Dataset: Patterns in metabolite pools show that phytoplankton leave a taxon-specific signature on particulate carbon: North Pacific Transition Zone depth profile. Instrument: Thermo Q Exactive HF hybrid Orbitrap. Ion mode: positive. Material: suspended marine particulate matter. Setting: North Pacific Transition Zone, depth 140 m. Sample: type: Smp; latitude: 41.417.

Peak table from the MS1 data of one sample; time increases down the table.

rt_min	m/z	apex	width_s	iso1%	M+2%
5.40	277.890	1.5e5	43	-	-
5.40	167.007	1.5e5	26	-	-
5.40	145.979	1.4e5	37	-	-
5.40	281.821	1.3e5	14	-	-
5.40	132.965	1.2e5	23	-	-
5.40	533.800	1.1e5	16	-	-
5.40	339.920	9.6e4	27	-	-
5.40	368.822	7.9e4	14	-	-
5.40	312.828	7.0e4	14	-	-
5.40	223.895	7.0e4	18	-	-
5.40	192.113	6.9e4	109	-	-
5.40	277.199	6.4e4	131	-	-
5.40	506.708	6.2e4	12	-	-
5.40	164.118	6.1e4	74	-	-
5.40	425.178	5.4e4	20	-	-
5.40	398.994	5.0e4	66	-	-
5.40	314.908	4.9e4	32	-	-
5.40	149.013	4.5e4	19	-	-
5.40	142.123	4.4e4	91	-	-
5.40	158.081	4.0e4	168	-	-
5.40	130.134	4.0e4	6	-	-
5.40	126.055	3.8e4	43	-	-
5.40	211.913	3.3e4	9	-	-
5.42	458.883	1.7e5	28	-	-
5.42	207.124	1.4e5	428	-	-
5.42	531.802	7.9e4	16	-	-
5.42	500.713	7.0e4	12	-	-
5.42	152.948	6.8e4	20	-	-
5.42	196.116	6.3e4	21	-	-
5.42	535.798	5.3e4	15	-	-
5.42	196.144	5.0e4	250	-	-
5.42	226.107	4.6e4	52	-	-
5.42	280.121	4.2e4	97	-	-
5.42	154.061	3.7e4	12	-	-
5.42	375.960	3.6e4	18	-	-
5.43	549.813	4.4e4	16	-	-
5.43	328.202	4.3e4	16	-	-
5.43	133.076	3.8e4	23	-	-
5.43	445.151	3.8e4	7	-	-
5.43	252.940	3.6e4	13	-	-
5.43	406.222	3.4e4	10	-	-
5.45	400.973	5.1e4	55	-	-
5.46	204.113	5.1e4	260	-	-
5.46	244.133	3.8e4	5	-	-
5.46	259.255	3.7e4	15	-	-
5.46	166.109	3.4e4	5	-	-
5.46	166.117	3.3e4	4	-	-
5.48	192.138	3.3e4	8	-	-
5.51	119.061	4.4e4	27	-	-
5.51	111.075	3.9e4	15	-	-
5.52	117.147	1.8e5	538	-	-
5.54	94.066	2.2e5	27	-	-
5.54	406.222	4.2e4	13	-	-
5.54	275.143	4.2e4	13	-	-
5.55	174.103	4.1e4	101	-	-
5.55	106.053	3.4e4	28	-	-
5.57	336.326	4.8e4	241	-	-
5.57	288.144	4.6e4	57	-	-
5.57	193.002	4.1e4	24	-	-
5.57	164.107	3.7e4	50	-	-
5.58	134.090	1.5e5	26	-	-
5.58	257.164	8.9e4	248	-	-
5.58	278.211	8.7e4	273	-	-
5.58	140.062	4.0e4	17	-	-
5.58	226.180	3.7e4	93	-	-
5.60	133.084	9.7e4	26	-	-
5.60	139.052	6.4e4	12	-	-
5.60	174.022	5.4e4	14	-	-
5.60	193.144	4.3e4	135	-	-
5.61	60.081	4.6e4	52	-	-
5.61	274.274	4.5e4	150	-	-
5.61	394.189	4.3e4	43	-	-
5.61	138.091	4.1e4	96	-	-
5.61	227.538	4.0e4	39	-	-
5.63	257.149	1.8e5	440	-	-
5.63	180.096	9.5e4	27	-	-
5.63	446.168	6.0e4	65	-	-
5.63	657.254	5.2e4	28	-	-
5.63	208.108	4.8e4	219	-	-
5.63	434.669	4.2e4	39	-	-
5.63	122.060	4.2e4	21	-	-
5.63	244.133	3.8e4	6	-	-
5.63	147.055	3.7e4	34	-	-
5.63	421.233	3.5e4	16	-	-
5.64	182.109	9.6e4	21	-	-
5.64	168.088	3.2e4	25	-	-
5.66	297.160	6.5e4	216	-	-
5.66	329.622	4.4e4	15	-	-
5.66	154.086	3.5e4	15	-	-
5.67	135.096	1.3e5	26	-	-
5.67	188.128	5.4e4	125	-	-
5.67	285.124	3.9e4	14	-	-
5.67	240.171	3.8e4	48	-	-
5.67	177.102	3.7e4	8	-	-
5.67	218.103	3.6e4	12	-	-
5.67	326.151	3.6e4	17	-	-
5.69	434.167	7.7e4	60	-	-
5.69	184.108	3.4e4	10	-	-
5.69	249.123	3.4e4	5	-	-
5.77	114.128	5.8e4	109	-	-
